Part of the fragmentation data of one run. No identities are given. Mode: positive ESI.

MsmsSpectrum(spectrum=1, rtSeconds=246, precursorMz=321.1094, ms2={97.0956: 0.033, 109.0918: 0.033, 111.1067: 0.040, 121.0998: 0.034, 135.1133: 0.033, 145.0840: 0.042, 149.1295: 0.031, 163.0298: 0.029, 169.1043: 0.029, 174.0834: 0.039, 176.0773: 0.099, 182.0505: 0.029, 193.1177: 0.037, 195.0581: 0.045, 197.0903: 0.034, 201.1393: 0.042, 203.1005: 0.040, 204.1029: 0.045, 211.0645: 0.033, 217.0771: 0.041, 229.1223: 0.043, 243.0949: 0.031, 248.1692: 0.039, 249.0967: 0.035, 261.1790: 0.031, 273.2121: 0.030, 275.2050: 0.030, 277.0799: 0.040, 286.0872: 0.030, 301.2203: 0.064, 304.2929: 0.036, 309.1505: 0.036, 310.1461: 0.036, 311.1423: 0.031, 319.1915: 0.128, 321.1093: 1.000})

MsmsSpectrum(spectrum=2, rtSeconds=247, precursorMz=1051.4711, ms2={199.1068: 0.112, 209.1399: 0.086, 225.1261: 0.082, 273.1664: 0.120, 298.1783: 0.084, 331.2038: 0.210, 391.2246: 0.427, 451.2438: 0.301, 452.2491: 0.189, 469.2567: 0.272, 511.2686: 0.612, 512.2780: 0.120, 529.2759: 0.118, 567.2898: 0.082, 571.2893: 0.307, 572.2850: 0.133, 616.3401: 0.122, 631.3065: 0.187, 632.3179: 0.088, 660.0096: 0.086, 691.3312: 0.302, 709.3751: 0.101, 751.3616: 0.324, 769.3711: 0.124, 777.2697: 0.090, 811.3694: 0.464, 812.3870: 0.232, 813.3903: 0.124, 871.3909: 0.753, 872.4038: 0.232, 873.4065: 0.114, 931.4199: 1.000, 932.4250: 0.517, 933.4130: 0.099, 950.7047: 0.084, 995.4049: 0.094})

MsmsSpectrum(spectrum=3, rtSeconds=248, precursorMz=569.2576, ms2={117.0646: 0.070, 149.0569: 0.161, 165.0869: 0.095, 166.0589: 0.077, 183.1171: 0.100, 191.1032: 0.252, 208.1404: 0.073, 209.1162: 0.116, 218.0635: 0.070, 227.1238: 0.095, 227.1454: 0.118, 251.1222: 0.125, 252.1268: 0.093, 253.0688: 0.084, 273.0685: 0.082, 279.1953: 0.075, 289.1089: 0.109, 307.1855: 0.098, 311.1497: 0.175, 312.2323: 0.077, 335.0978: 0.084, 337.0999: 0.123, 375.2123: 0.143, 411.1873: 0.127, 412.1924: 0.118, 414.2320: 0.109, 416.1385: 0.082, 416.2787: 0.077, 455.1907: 0.077, 479.1490: 0.075, 509.2371: 0.102, 536.3359: 0.082, 550.3895: 0.080, 567.3015: 0.077, 567.3649: 0.168, 569.2612: 1.000})

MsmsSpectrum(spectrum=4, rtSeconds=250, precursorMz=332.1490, ms2={105.0280: 0.052, 149.0564: 1.000, 150.0593: 0.106})

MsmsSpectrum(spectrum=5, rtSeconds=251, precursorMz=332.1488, ms2={105.0283: 0.064, 149.0560: 1.000, 150.0600: 0.101})

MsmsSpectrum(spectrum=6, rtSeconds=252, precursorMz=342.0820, ms2={105.0283: 0.874, 106.0320: 0.054, 149.0567: 1.000, 150.0583: 0.147, 163.0695: 0.056, 212.9844: 0.070, 239.0006: 0.147, 240.0070: 0.044, 257.0103: 0.051, 265.0155: 0.124, 266.0205: 0.067, 281.0254: 0.109, 283.0255: 0.768, 284.0272: 0.130, 285.0245: 0.051, 308.2867: 0.067, 323.2531: 0.061, 327.2589: 0.078, 340.1157: 0.239, 340.2540: 0.083, 340.3575: 0.063, 342.0830: 0.417})

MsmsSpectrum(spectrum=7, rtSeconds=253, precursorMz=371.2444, ms2={83.0787: 0.216, 125.0915: 0.568, 129.1131: 0.147, 131.0811: 0.137, 135.0753: 0.137, 149.0566: 1.000, 159.0707: 0.127, 160.1061: 0.171, 173.1275: 0.118, 179.1202: 0.132, 181.1520: 0.118, 189.1103: 0.711, 196.1393: 0.127, 201.0421: 0.147, 227.1254: 0.495, 237.0568: 0.152, 241.1913: 0.201, 251.1739: 0.142, 254.9142: 0.127, 267.0075: 0.122, 274.1804: 0.137, 274.7400: 0.147, 285.0623: 0.127, 287.2018: 0.147, 293.2086: 0.304, 303.1042: 0.132, 310.1142: 0.127, 319.0945: 0.147, 319.2764: 0.127, 324.3223: 0.122, 333.1687: 0.122, 333.2436: 0.142, 344.1469: 0.157, 352.3048: 0.201, 364.9858: 0.186, 369.3868: 0.304})

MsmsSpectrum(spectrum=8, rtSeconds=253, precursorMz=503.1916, ms2={149.0567: 1.000, 150.0599: 0.104, 193.0836: 0.177, 293.1001: 0.090, 337.1274: 0.103})

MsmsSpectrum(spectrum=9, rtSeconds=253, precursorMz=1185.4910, ms2={503.2785: 0.010, 624.3221: 0.008, 765.3499: 0.006, 825.3643: 0.009, 885.3801: 0.006, 886.3867: 0.009, 945.4189: 0.016, 946.4064: 0.010, 947.4307: 0.006, 1005.4329: 0.021, 1006.4135: 0.009, 1006.4498: 0.008, 1065.4574: 0.040, 1066.4608: 0.028, 1067.4678: 0.010, 1068.4551: 0.007, 1125.4757: 0.063, 1126.4691: 0.035, 1127.4675: 0.018, 1128.5076: 0.007, 1181.5275: 0.010, 1183.4761: 0.007, 1185.4922: 1.000})

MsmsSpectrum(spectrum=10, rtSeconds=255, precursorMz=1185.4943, ms2={503.2643: 0.007, 525.2636: 0.008, 563.3060: 0.008, 649.3380: 0.008, 705.3268: 0.009, 709.3602: 0.006, 739.3553: 0.006, 765.3513: 0.010, 769.3661: 0.007, 825.3633: 0.011, 826.3610: 0.007, 829.3901: 0.007, 829.4261: 0.007, 858.9059: 0.005, 885.3925: 0.013, 886.3912: 0.007, 898.6829: 0.006, 945.4073: 0.011, 946.3777: 0.006, 946.4282: 0.006, 984.4454: 0.007, 1005.4382: 0.033, 1006.4373: 0.015, 1065.4606: 0.031, 1066.4535: 0.026, 1125.3933: 0.006, 1125.4740: 0.072, 1126.4780: 0.047, 1127.4884: 0.016, 1130.5256: 0.008, 1171.2012: 0.006, 1181.5361: 0.007, 1181.8500: 0.006, 1182.5535: 0.007, 1183.4724: 0.006, 1185.4922: 1.000})

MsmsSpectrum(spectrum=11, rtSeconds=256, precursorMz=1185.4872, ms2={195.1170: 0.009, 207.1188: 0.007, 221.1316: 0.009, 225.1323: 0.007, 231.1181: 0.006, 279.1818: 0.006, 311.1759: 0.007, 393.2721: 0.007, 443.2454: 0.006, 529.2971: 0.006, 547.3608: 0.007, 563.3085: 0.007, 589.3077: 0.010, 612.3315: 0.006, 623.3248: 0.007, 649.3264: 0.011, 705.3511: 0.009, 709.3602: 0.022, 710.3704: 0.014, 765.3513: 0.007, 769.3819: 0.007, 770.3625: 0.007, 829.4196: 0.010, 885.3873: 0.013, 945.4151: 0.013, 946.4006: 0.007, 1005.4249: 0.022, 1006.4189: 0.007, 1065.4609: 0.025, 1066.4591: 0.019, 1125.4755: 0.071, 1126.4739: 0.037, 1127.4796: 0.014, 1183.4285: 0.009, 1183.5524: 0.006, 1185.4932: 1.000})

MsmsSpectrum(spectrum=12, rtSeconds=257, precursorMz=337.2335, ms2={335.2207: 0.342, 337.2353: 1.000})

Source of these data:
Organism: Homo sapiens
Instrument: maXis
Study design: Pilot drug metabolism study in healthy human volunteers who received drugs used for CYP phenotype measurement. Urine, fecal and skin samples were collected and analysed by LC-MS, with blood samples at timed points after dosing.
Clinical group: healthy
Material: skin
Title: DrugMetabolism
